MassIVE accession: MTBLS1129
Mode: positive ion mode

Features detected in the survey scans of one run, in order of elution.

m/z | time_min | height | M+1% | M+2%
273.663 | 6.63 | 1.4e4 | 28 | -
530.358 | 6.63 | 8.4e3 | 30 | -
243.644 | 6.63 | 6.0e3 | - | -
270.609 | 6.63 | 5.2e3 | - | -
443.244 | 6.63 | 4.6e3 | - | -
483.287 | 6.63 | 4.3e3 | 47 | -
440.411 | 6.63 | 4.2e3 | 32 | -
229.139 | 6.63 | 3.3e3 | - | -
414.358 | 6.63 | 8.5e3 | 25 | -
441.210 | 6.63 | 3.7e3 | - | -
525.310 | 6.63 | 3.3e3 | 55 | -
236.999 | 6.63 | 2.7e3 | - | -
632.324 | 6.64 | 6.1e3 | 31 | -
272.656 | 6.64 | 5.8e3 | 39 | -
780.512 | 6.64 | 5.2e3 | 43 | -
285.674 | 6.64 | 4.3e3 | - | -
335.641 | 6.64 | 3.8e3 | 38 | -
340.359 | 6.64 | 3.0e3 | - | -
463.210 | 6.65 | 3.1e3 | - | -
253.633 | 6.65 | 7.5e3 | 27 | -
490.288 | 6.65 | 6.5e3 | 27 | -
354.287 | 6.66 | 2.9e3 | - | -
309.277 | 6.66 | 4.0e3 | - | -
736.483 | 6.67 | 6.8e3 | 34 | 10
297.239 | 6.67 | 3.1e3 | - | -
369.352 | 6.67 | 1.9e4 | 23 | -
594.311 | 6.67 | 6.1e3 | 33 | -
316.630 | 6.67 | 3.1e3 | - | -
255.945 | 6.68 | 6.8e3 | - | -
61.008 | 6.68 | 6.2e3 | - | -
594.305 | 6.68 | 5.3e3 | - | -
283.661 | 6.68 | 4.7e3 | - | -
314.341 | 6.68 | 3.6e3 | 29 | -
331.262 | 6.68 | 3.3e3 | - | -
280.160 | 6.69 | 3.4e3 | - | -
506.327 | 6.69 | 9.8e3 | - | -
692.457 | 6.69 | 7.1e3 | 34 | -
330.250 | 6.70 | 4.9e3 | - | -
394.351 | 6.70 | 4.4e3 | - | -
150.098 | 6.70 | 4.2e3 | - | -
722.504 | 6.70 | 3.7e3 | 48 | -
415.303 | 6.70 | 3.0e3 | - | -
366.321 | 6.70 | 2.9e3 | - | -
350.325 | 6.70 | 1.8e4 | 20 | -
151.096 | 6.70 | 9.1e3 | - | -
343.225 | 6.70 | 8.6e3 | 22 | -
345.193 | 6.70 | 4.8e3 | 15 | -
389.221 | 6.70 | 4.6e3 | - | -
172.111 | 6.70 | 3.6e3 | - | -
669.425 | 6.70 | 3.2e3 | - | -
360.363 | 6.71 | 3.2e3 | 25 | -
228.233 | 6.72 | 1.1e4 | - | -
245.635 | 6.72 | 3.8e3 | - | -
678.477 | 6.73 | 4.9e3 | 39 | -
437.198 | 6.73 | 2.8e3 | - | -
165.046 | 6.73 | 2.8e3 | - | -
648.432 | 6.73 | 5.8e3 | 37 | -
474.298 | 6.73 | 3.2e3 | - | -
237.002 | 6.73 | 2.9e3 | - | -
634.451 | 6.75 | 6.6e3 | 35 | -
239.966 | 6.75 | 5.1e3 | - | -
217.107 | 6.75 | 4.9e3 | - | -
272.933 | 6.75 | 4.8e3 | - | -
232.927 | 6.75 | 3.8e3 | - | -
356.354 | 6.75 | 3.3e3 | 26 | -
506.358 | 6.75 | 5.0e3 | - | -
590.427 | 6.76 | 7.0e3 | 37 | -
604.407 | 6.77 | 5.0e3 | 30 | -
494.322 | 6.77 | 1.8e4 | 19 | -
495.322 | 6.77 | 3.5e3 | - | -
255.942 | 6.78 | 6.2e3 | - | -
371.766 | 6.78 | 3.8e3 | - | -
229.142 | 6.78 | 3.6e3 | - | -
705.587 | 6.78 | 3.0e3 | - | -
546.398 | 6.79 | 6.8e3 | 29 | -
677.337 | 6.79 | 7.4e3 | 38 | -
665.459 | 6.79 | 4.4e3 | - | -
534.390 | 6.79 | 4.3e3 | 24 | -
560.381 | 6.79 | 4.2e3 | 33 | -
337.104 | 6.79 | 3.8e3 | - | -
512.313 | 6.79 | 3.4e3 | 26 | -
678.339 | 6.79 | 3.0e3 | - | -
231.907 | 6.79 | 2.8e3 | - | -
537.352 | 6.80 | 1.0e4 | - | -
507.331 | 6.80 | 4.3e3 | - | -
512.306 | 6.80 | 2.8e3 | 31 | -
287.666 | 6.80 | 5.7e3 | - | -
301.075 | 6.80 | 3.6e3 | - | -
126.989 | 6.80 | 2.9e3 | - | -
226.157 | 6.80 | 2.9e3 | - | -
173.133 | 6.80 | 2.8e3 | - | -
502.374 | 6.81 | 4.4e3 | 27 | -
558.351 | 6.81 | 3.2e3 | - | -
218.151 | 6.81 | 2.9e3 | - | -
217.104 | 6.81 | 5.2e3 | - | -
458.345 | 6.81 | 3.2e3 | - | -
262.123 | 6.81 | 2.9e3 | - | -
313.277 | 6.82 | 4.3e3 | - | -
523.233 | 6.82 | 3.6e3 | - | -
313.272 | 6.83 | 4.9e3 | 20 | -
463.301 | 6.83 | 3.9e3 | - | -
229.139 | 6.83 | 3.7e3 | - | -
419.274 | 6.84 | 5.7e3 | 24 | -
375.249 | 6.84 | 5.5e3 | 22 | -
516.356 | 6.84 | 3.8e3 | 23 | -
360.362 | 6.85 | 1.1e4 | 24 | -
245.635 | 6.85 | 6.1e3 | - | -
474.296 | 6.85 | 5.8e3 | 23 | -
272.933 | 6.85 | 3.8e3 | - | -
447.214 | 6.85 | 3.3e3 | - | -
399.252 | 6.85 | 3.1e3 | - | -
574.387 | 6.85 | 9.3e3 | - | -
125.082 | 6.85 | 5.4e3 | - | -
306.670 | 6.85 | 2.9e3 | - | -
346.270 | 6.86 | 6.0e3 | 21 | -
324.289 | 6.86 | 6.9e3 | 19 | -
722.519 | 6.87 | 3.6e3 | 45 | 32
428.584 | 6.87 | 3.5e3 | - | -
504.306 | 6.88 | 1.8e4 | 26 | -
520.272 | 6.88 | 8.4e3 | - | -
261.137 | 6.88 | 6.3e3 | - | -
354.283 | 6.88 | 2.9e3 | - | -
260.641 | 6.88 | 1.6e4 | - | -
330.245 | 6.88 | 7.0e3 | - | -
477.229 | 6.88 | 6.2e3 | - | -
752.514 | 6.90 | 2.9e3 | 43 | -
524.607 | 6.90 | 3.1e3 | - | -
608.323 | 6.91 | 7.0e3 | 35 | -
115.963 | 6.92 | 6.8e3 | - | -
238.943 | 6.92 | 2.7e3 | - | -
229.142 | 6.94 | 3.9e3 | - | -
312.363 | 6.94 | 4.3e3 | - | -
445.339 | 6.94 | 2.8e3 | - | -
372.273 | 6.95 | 3.3e3 | 34 | -
225.911 | 6.96 | 8.7e3 | - | -
400.379 | 6.96 | 3.6e3 | 28 | -
218.151 | 6.96 | 2.8e3 | - | -
478.329 | 6.96 | 1.1e4 | 26 | -
413.270 | 6.96 | 4.8e3 | - | -
117.959 | 6.96 | 2.9e3 | - | -
309.204 | 6.97 | 8.0e3 | 16 | -
185.115 | 6.97 | 5.4e3 | - | -
229.139 | 6.97 | 3.9e3 | - | -
217.104 | 6.97 | 5.9e3 | - | -
627.533 | 6.97 | 4.9e3 | 41 | -
125.087 | 6.98 | 5.7e3 | - | -
217.107 | 6.98 | 5.6e3 | - | -
574.386 | 6.98 | 5.1e3 | - | -
400.272 | 6.98 | 3.9e3 | 39 | -
297.240 | 6.98 | 3.6e3 | - | -
577.520 | 6.98 | 3.3e3 | - | -
508.339 | 6.99 | 4.5e3 | - | -
343.286 | 6.99 | 4.4e3 | - | -
367.317 | 6.99 | 3.0e3 | - | -
285.241 | 7.00 | 1.2e4 | - | -
441.188 | 7.00 | 6.7e3 | 27 | -
387.206 | 7.00 | 6.5e3 | - | -
480.405 | 7.00 | 4.4e3 | 35 | -
101.950 | 7.01 | 9.0e3 | - | -
280.098 | 7.01 | 6.5e3 | - | -
151.035 | 7.01 | 5.5e3 | - | -
550.386 | 7.02 | 1.3e4 | - | -
572.369 | 7.02 | 1.1e4 | - | -
448.290 | 7.02 | 7.7e3 | - | -
752.520 | 7.02 | 6.0e3 | - | -
411.764 | 7.02 | 4.8e3 | 46 | -
811.597 | 7.02 | 4.3e3 | 42 | -
832.579 | 7.02 | 3.7e3 | 40 | -
798.536 | 7.02 | 3.3e3 | - | -
768.577 | 7.02 | 3.3e3 | - | -
403.231 | 7.02 | 3.3e3 | - | -
329.157 | 7.02 | 3.0e3 | - | -
589.171 | 7.02 | 2.8e3 | - | -
566.277 | 7.02 | 2.0e4 | 28 | -
780.549 | 7.02 | 1.2e4 | 35 | -
421.270 | 7.02 | 9.4e3 | 23 | -
867.541 | 7.02 | 7.3e3 | 45 | -
520.772 | 7.02 | 7.3e3 | 21 | -
583.267 | 7.02 | 6.4e3 | 22 | -
529.257 | 7.02 | 6.3e3 | - | -
493.809 | 7.02 | 6.3e3 | 24 | -
588.259 | 7.02 | 6.2e3 | - | -
302.615 | 7.02 | 5.8e3 | 39 | -
778.535 | 7.02 | 4.9e3 | 39 | -
271.980 | 7.02 | 4.7e3 | - | -
443.251 | 7.02 | 4.4e3 | - | -
495.239 | 7.02 | 4.0e3 | - | -
367.183 | 7.02 | 3.6e3 | 38 | -
620.194 | 7.02 | 3.4e3 | 38 | -
579.272 | 7.02 | 3.3e3 | - | -
605.247 | 7.02 | 3.3e3 | - | -
804.549 | 7.02 | 3.2e3 | - | -
754.536 | 7.02 | 3.0e3 | - | -
600.469 | 7.02 | 2.8e3 | - | -
311.603 | 7.02 | 2.8e3 | - | -
577.245 | 7.02 | 2.7e3 | - | -
963.637 | 7.03 | 1.5e4 | 47 | 13
504.533 | 7.03 | 1.2e4 | - | -
502.297 | 7.03 | 1.1e4 | - | -
483.945 | 7.03 | 1.1e4 | - | -
261.650 | 7.03 | 9.0e3 | - | -
500.244 | 7.03 | 8.8e3 | - | -
985.607 | 7.03 | 6.6e3 | 53 | 26
464.532 | 7.03 | 6.6e3 | - | -
252.649 | 7.03 | 4.6e3 | - | -
760.929 | 7.03 | 4.6e3 | 87 | -
530.256 | 7.03 | 3.9e3 | - | -
512.784 | 7.03 | 3.9e3 | 65 | -
459.219 | 7.03 | 3.6e3 | - | -
518.256 | 7.03 | 1.3e4 | 20 | -
273.163 | 7.03 | 1.1e4 | - | -
290.140 | 7.03 | 7.0e3 | - | -
503.291 | 7.03 | 3.2e3 | - | -
229.142 | 7.03 | 2.8e3 | - | -
541.294 | 7.04 | 8.6e3 | 55 | -
500.797 | 7.04 | 4.3e3 | - | -
781.951 | 7.04 | 3.6e3 | 97 | -
646.279 | 7.05 | 1.6e4 | 46 | -
514.333 | 7.05 | 1.3e4 | 72 | -
531.308 | 7.05 | 9.3e3 | 51 | -
177.957 | 7.05 | 4.1e3 | - | -
491.794 | 7.05 | 3.7e3 | 48 | -
546.774 | 7.05 | 2.2e4 | - | -
530.379 | 7.05 | 1.1e4 | - | -
627.469 | 7.05 | 1.1e4 | 31 | -
184.072 | 7.05 | 1.0e4 | - | -
533.308 | 7.05 | 6.1e3 | 47 | -
808.026 | 7.05 | 5.2e3 | 67 | -
794.988 | 7.05 | 3.9e3 | 42 | -
510.768 | 7.05 | 2.8e3 | - | -
282.673 | 7.06 | 1.9e4 | - | -
294.188 | 7.06 | 1.1e4 | 42 | -
535.356 | 7.06 | 9.3e3 | 95 | -
552.332 | 7.06 | 9.0e3 | 48 | -
626.302 | 7.06 | 7.7e3 | - | -
526.173 | 7.06 | 7.5e3 | - | -
311.162 | 7.06 | 6.3e3 | 45 | -
805.022 | 7.06 | 6.3e3 | 99 | -
370.366 | 7.06 | 5.9e3 | - | -
283.179 | 7.06 | 5.5e3 | - | -
283.661 | 7.06 | 5.0e3 | 40 | -
375.214 | 7.06 | 4.0e3 | 64 | -
312.162 | 7.06 | 3.7e3 | 33 | -
272.656 | 7.06 | 3.6e3 | - | -
388.205 | 7.06 | 3.4e3 | 39 | -
274.175 | 7.06 | 3.3e3 | - | -
839.522 | 7.06 | 3.1e3 | 83 | -
332.133 | 7.06 | 3.0e3 | - | -
323.639 | 7.06 | 1.4e4 | 33 | -
291.169 | 7.06 | 8.3e3 | - | -
554.334 | 7.06 | 7.2e3 | 63 | -
303.191 | 7.06 | 7.0e3 | 46 | -
332.629 | 7.06 | 6.6e3 | - | -
630.304 | 7.06 | 4.3e3 | - | -
299.655 | 7.06 | 3.2e3 | - | -
625.313 | 7.07 | 1.3e4 | - | -
592.346 | 7.07 | 8.6e3 | 38 | -
614.336 | 7.07 | 7.4e3 | 30 | -
315.648 | 7.07 | 5.6e3 | 43 | -
585.829 | 7.07 | 3.1e3 | 55 | -
604.310 | 7.07 | 2.9e3 | - | -
735.419 | 7.07 | 6.9e3 | 41 | -
600.402 | 7.07 | 5.1e3 | 32 | -
512.417 | 7.07 | 3.5e3 | 32 | -
468.389 | 7.09 | 3.2e3 | - | -
339.288 | 7.09 | 6.5e3 | - | -
475.280 | 7.10 | 5.7e3 | 28 | -
167.986 | 7.10 | 3.1e3 | - | -
343.285 | 7.10 | 5.6e3 | - | -
429.324 | 7.10 | 3.5e3 | - | -
125.084 | 7.11 | 6.5e3 | - | -
143.996 | 7.11 | 5.4e3 | - | -
362.242 | 7.11 | 2.9e3 | - | -
297.240 | 7.11 | 5.0e3 | - | -
341.265 | 7.12 | 5.7e3 | - | -
371.766 | 7.12 | 4.7e3 | - | -
385.290 | 7.12 | 3.9e3 | 29 | -
273.646 | 7.13 | 9.5e3 | - | -
367.321 | 7.13 | 6.7e3 | - | -
490.331 | 7.13 | 6.2e3 | 26 | -
503.243 | 7.13 | 5.1e3 | - | -
217.107 | 7.13 | 5.1e3 | - | -
724.531 | 7.13 | 3.6e3 | - | -
156.041 | 7.13 | 2.9e3 | - | -
530.321 | 7.13 | 1.7e4 | 24 | -
441.238 | 7.14 | 2.9e3 | 29 | -
488.358 | 7.14 | 1.9e4 | - | -
237.222 | 7.14 | 1.2e4 | - | -
221.120 | 7.14 | 9.5e3 | 32 | -
311.257 | 7.15 | 1.9e4 | 18 | -
413.221 | 7.15 | 1.5e4 | 23 | -
184.112 | 7.15 | 1.5e4 | 22 | -
329.269 | 7.15 | 1.2e4 | 20 | -
351.250 | 7.15 | 5.2e3 | - | -
219.210 | 7.15 | 5.0e3 | - | -
487.237 | 7.15 | 4.1e3 | - | -
458.800 | 7.15 | 3.1e3 | 50 | -
550.624 | 7.15 | 1.0e4 | - | -
634.340 | 7.15 | 6.9e3 | 34 | -
286.684 | 7.15 | 3.3e3 | 44 | -
286.681 | 7.16 | 3.5e3 | 41 | -
450.309 | 7.16 | 4.8e3 | 27 | -
229.139 | 7.17 | 4.0e3 | - | -
472.362 | 7.17 | 3.4e3 | - | -
255.945 | 7.17 | 2.8e3 | - | -
186.981 | 7.18 | 3.1e3 | - | -
399.770 | 7.18 | 8.9e3 | - | -
217.104 | 7.18 | 5.4e3 | - | -
538.344 | 7.18 | 3.2e3 | - | -
371.265 | 7.19 | 1.0e4 | 43 | -
706.524 | 7.19 | 4.3e3 | 40 | -
145.954 | 7.19 | 2.9e3 | - | -
412.777 | 7.20 | 3.8e3 | - | -
218.151 | 7.20 | 2.8e3 | - | -
359.150 | 7.21 | 1.2e4 | 20 | -
285.221 | 7.21 | 1.0e4 | - | -
325.200 | 7.21 | 6.7e3 | 36 | 32
409.163 | 7.21 | 4.0e3 | - | -
357.142 | 7.21 | 3.9e3 | 22 | -
347.194 | 7.21 | 3.6e3 | - | -
267.210 | 7.21 | 3.6e3 | - | -
527.317 | 7.21 | 9.5e3 | - | -
282.635 | 7.21 | 7.0e3 | 46 | -
546.349 | 7.21 | 3.8e3 | - | -
867.536 | 7.22 | 4.9e3 | - | -
751.395 | 7.22 | 4.2e3 | 42 | -
300.288 | 7.22 | 3.8e3 | - | -
832.582 | 7.22 | 3.6e3 | 44 | -
485.302 | 7.22 | 1.3e4 | 57 | -
466.832 | 7.22 | 1.3e4 | 22 | -
337.272 | 7.22 | 1.2e4 | - | -
522.248 | 7.22 | 1.2e4 | 29 | 43
469.342 | 7.22 | 1.0e4 | 13 | -
484.250 | 7.22 | 7.3e3 | - | -
312.327 | 7.22 | 6.3e3 | 25 | -
806.564 | 7.22 | 6.2e3 | 42 | -
534.302 | 7.22 | 5.3e3 | 31 | 26
261.646 | 7.22 | 5.2e3 | - | -
392.288 | 7.22 | 4.7e3 | - | -
245.227 | 7.22 | 4.3e3 | - | -
768.582 | 7.22 | 3.6e3 | - | -
798.539 | 7.22 | 3.3e3 | - | -
486.301 | 7.22 | 3.0e3 | - | -
377.265 | 7.22 | 2.8e3 | - | -
632.432 | 7.22 | 2.8e3 | 57 | -
445.269 | 7.23 | 1.1e4 | 22 | -
263.237 | 7.23 | 9.1e3 | 20 | -
355.284 | 7.23 | 5.5e3 | 37 | -
253.652 | 7.23 | 5.5e3 | - | -
388.393 | 7.23 | 5.4e3 | 29 | -
502.260 | 7.23 | 4.8e3 | 28 | -
429.782 | 7.23 | 4.2e3 | 43 | -
439.236 | 7.23 | 3.9e3 | - | -
567.271 | 7.23 | 3.9e3 | - | -
265.166 | 7.23 | 3.4e3 | 54 | -
969.596 | 7.23 | 2.9e3 | 48 | -
548.295 | 7.24 | 1.0e4 | - | -
564.261 | 7.24 | 4.8e3 | 38 | -
392.293 | 7.24 | 4.3e3 | - | -
341.304 | 7.24 | 7.7e3 | - | -
530.357 | 7.24 | 7.1e3 | 28 | -
441.779 | 7.24 | 5.8e3 | - | -
733.401 | 7.25 | 4.7e3 | 47 | -
437.195 | 7.25 | 3.9e3 | - | -
229.139 | 7.25 | 3.8e3 | - | -
463.241 | 7.25 | 1.0e4 | 23 | -
287.236 | 7.25 | 1.0e4 | - | -
665.467 | 7.25 | 5.0e3 | 46 | -
269.227 | 7.25 | 4.2e3 | - | -
201.130 | 7.25 | 3.1e3 | - | -
456.404 | 7.26 | 1.7e4 | 26 | -
274.673 | 7.26 | 4.2e3 | - | -
445.120 | 7.26 | 4.5e3 | - | -
413.265 | 7.28 | 5.5e3 | - | -
496.339 | 7.28 | 4.9e3 | 26 | -
166.106 | 7.28 | 3.0e3 | - | -
482.417 | 7.28 | 5.9e3 | 30 | -
317.179 | 7.29 | 8.6e3 | 18 | -
371.766 | 7.29 | 4.0e3 | - | -
744.564 | 7.29 | 3.4e3 | 33 | -
197.173 | 7.29 | 1.4e4 | - | -
538.385 | 7.29 | 5.3e3 | - | -
751.416 | 7.30 | 8.3e3 | - | -
265.650 | 7.30 | 4.4e3 | - | -
751.410 | 7.31 | 1.0e4 | - | -
427.305 | 7.31 | 4.0e3 | - | -
514.327 | 7.32 | 1.5e4 | - | -
669.417 | 7.32 | 4.3e3 | - | -
379.279 | 7.32 | 3.3e3 | - | -
303.660 | 7.32 | 3.1e3 | - | -
383.279 | 7.32 | 3.0e3 | - | -
442.790 | 7.32 | 2.8e3 | - | -
190.129 | 7.32 | 2.7e3 | - | -
423.258 | 7.33 | 1.1e4 | 33 | -
189.130 | 7.33 | 1.0e4 | 41 | -
456.225 | 7.33 | 9.3e3 | 22 | -
393.234 | 7.33 | 7.0e3 | 23 | -
366.269 | 7.33 | 5.0e3 | 69 | -
340.394 | 7.33 | 4.4e3 | - | -
207.105 | 7.33 | 4.1e3 | - | -
